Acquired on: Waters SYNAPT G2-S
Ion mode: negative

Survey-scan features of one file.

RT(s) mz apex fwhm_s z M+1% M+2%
571 374.9794 2.8e4 15 - - -
571 886.5298 2.7e4 34 - - -
571 417.0971 2.4e4 19 - - -
573 506.3195 2.3e5 8 - - -
573 566.3395 2.1e5 8 1 35 -
573 747.5363 9.9e4 48 1 56 -
573 421.2226 8.6e4 80 - - -
573 283.2260 7.5e4 30 - - -
573 687.5343 5.3e4 67 1 47 -
573 279.2298 5.0e4 8 - - -
573 862.5777 3.6e4 63 - - -
573 308.1540 3.3e4 16 - - -
575 492.9861 1.1e5 31 - - -
575 381.1099 6.2e4 63 - - -
575 808.4560 5.4e4 38 - - -
575 770.4961 5.1e4 63 1 74 -
575 395.2468 4.9e4 75 - - -
575 792.4902 3.8e4 36 - - -
575 401.2521 3.6e4 17 - - -
575 472.9854 3.2e4 17 - - -
575 494.1916 3.2e4 15 - - -
575 243.0290 2.9e4 14 - - -
575 342.9794 2.7e4 115 - - -
575 1094.7147 2.7e4 12 - - -
577 445.0182 4.2e5 101 1 18 -
577 200.9850 2.4e5 118 1 10 -
577 351.2155 2.4e5 55 1 21 -
577 838.5822 2.3e5 68 1 50 18
577 367.2154 2.1e5 29 1 20 -
577 812.5687 2.0e5 65 1 51 -
577 836.5678 1.9e5 80 - - -
577 776.5345 1.9e5 54 1 50 -
577 353.2076 1.8e5 115 1 25 -
577 377.2691 1.6e5 80 1 29 -
577 778.5587 1.5e5 56 1 57 15
577 363.2168 1.3e5 69 1 22 -
577 752.5491 1.3e5 56 1 54 21
577 746.4925 1.2e5 54 - - -
577 774.5314 1.1e5 74 1 54 -
577 305.1700 8.6e4 8 - - -
577 319.2251 8.5e4 12 - - -
577 469.2792 8.2e4 57 - - -
577 453.0508 7.1e4 19 - - -
577 391.2458 6.8e4 93 - - -
577 121.0285 6.2e4 120 - - -
577 555.2685 6.2e4 54 - - -
577 522.1908 5.6e4 47 - - -
577 593.1546 5.3e4 48 - - -
577 476.1859 5.3e4 42 - - -
577 483.2911 4.8e4 38 - - -
577 301.9923 4.6e4 79 - - -
577 820.5588 4.5e4 31 - - -
577 223.0985 4.3e4 100 - - -
577 864.5832 4.2e4 56 - - -
577 260.9970 4.2e4 29 - - -
577 487.1259 4.1e4 55 - - -
577 416.1885 4.1e4 40 - - -
577 772.5108 3.9e4 38 1 71 -
577 643.0364 3.8e4 15 - - -
577 512.1581 3.8e4 19 - - -
577 494.0345 3.5e4 42 - - -
577 342.1287 3.3e4 23 - - -
577 387.1568 2.9e4 17 - - -
577 279.1168 2.9e4 14 - - -
577 802.5541 2.7e4 31 - - -
577 804.5699 2.4e4 23 - - -
577 221.0834 2.4e4 69 - - -
579 295.1288 2.8e5 6 - - -
579 460.1885 2.5e5 31 - - -
579 415.1852 7.8e4 48 - - -
579 465.0543 6.6e4 13 - - -
579 455.0260 6.0e4 19 - - -
579 531.1171 5.7e4 65 1 49 -
579 597.0365 4.2e4 25 - - -
579 677.0116 3.8e4 19 - - -
579 462.1882 3.8e4 35 - - -
579 424.1631 3.7e4 17 - - -
579 341.1072 3.2e4 12 - - -
579 171.9453 3.0e4 48 - - -
579 408.1860 2.8e4 17 - - -
579 308.1961 2.6e4 27 - - -
581 295.2257 4.2e5 15 1 20 -
581 328.0984 1.9e5 8 - - -
581 465.2996 1.5e5 69 - - -
581 243.1944 1.1e5 10 - - -
581 347.1006 9.0e4 8 - - -
581 349.0948 7.8e4 63 - - -
581 383.2078 5.9e4 14 - - -
581 373.1309 3.8e4 13 - - -
583 550.3460 2.3e5 6 - - -
583 264.1586 1.9e5 13 - - -
583 414.1863 1.5e5 44 - - -
583 604.3276 1.1e5 6 - - -
583 491.3287 8.3e4 13 - - -
583 415.2659 7.0e4 15 - - -
583 681.0087 3.5e4 21 - - -
583 344.8553 3.4e4 17 - - -
583 788.5499 3.4e4 49 - - -
585 453.0629 1.2e5 13 1 32 -
585 452.0629 8.7e4 13 - - -
